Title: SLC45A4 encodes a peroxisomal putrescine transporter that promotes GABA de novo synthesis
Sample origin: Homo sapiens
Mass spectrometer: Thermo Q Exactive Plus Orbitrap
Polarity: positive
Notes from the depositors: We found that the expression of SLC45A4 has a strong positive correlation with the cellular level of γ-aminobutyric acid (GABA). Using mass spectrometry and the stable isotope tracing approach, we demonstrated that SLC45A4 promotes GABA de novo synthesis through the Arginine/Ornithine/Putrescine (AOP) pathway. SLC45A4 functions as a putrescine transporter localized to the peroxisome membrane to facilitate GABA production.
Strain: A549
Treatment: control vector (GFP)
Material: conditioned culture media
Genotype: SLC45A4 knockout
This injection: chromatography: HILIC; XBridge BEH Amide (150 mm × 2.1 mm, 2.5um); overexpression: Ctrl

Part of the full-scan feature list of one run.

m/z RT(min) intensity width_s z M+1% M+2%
224.128 5.90 1.2e5 49 - - -
215.223 5.90 7.2e4 21 - - -
117.030 5.90 5.1e4 51 - - -
460.275 5.90 4.6e4 2 - - -
268.175 5.90 3.9e4 6 - - -
281.056 5.90 2.0e5 6 - - -
129.102 5.90 1.7e5 22 - - -
775.240 5.90 1.0e5 5 - - -
559.124 5.90 8.7e4 6 - - -
172.083 5.90 6.6e4 13 - - -
270.148 5.90 6.2e4 5 - - -
318.264 5.90 6.0e4 5 - - -
367.176 5.90 4.2e4 4 - - -
392.288 5.90 4.1e4 2 - - -
578.905 5.91 2.5e5 20 - - -
753.256 5.91 2.0e5 5 1 33 22
462.117 5.91 1.9e5 6 - - -
490.270 5.91 9.3e4 8 - - -
348.157 5.91 8.3e4 10 - - -
759.266 5.91 6.8e4 4 - - -
146.118 5.91 6.6e4 20 - - -
402.233 5.91 6.1e4 15 - - -
134.118 5.91 5.5e4 54 - - -
340.165 5.91 5.4e4 2 - - -
518.317 5.91 5.2e4 15 - - -
238.165 5.91 5.2e4 3 - - -
202.144 5.91 5.1e4 74 - - -
257.179 5.91 5.1e4 17 - - -
120.056 5.91 5.0e4 234 - - -
181.015 5.91 4.0e4 2 - - -
438.379 5.91 4.0e4 2 - - -
201.026 5.91 3.9e4 13 - - -
715.303 5.91 1.8e5 5 1 26 -
284.163 5.91 8.8e4 6 - - -
100.051 5.91 6.4e4 92 - - -
553.913 5.91 6.4e4 17 - - -
206.129 5.91 6.3e4 21 - - -
200.128 5.91 6.1e4 18 - - -
302.101 5.91 5.9e4 19 - - -
530.116 5.91 5.6e4 4 - - -
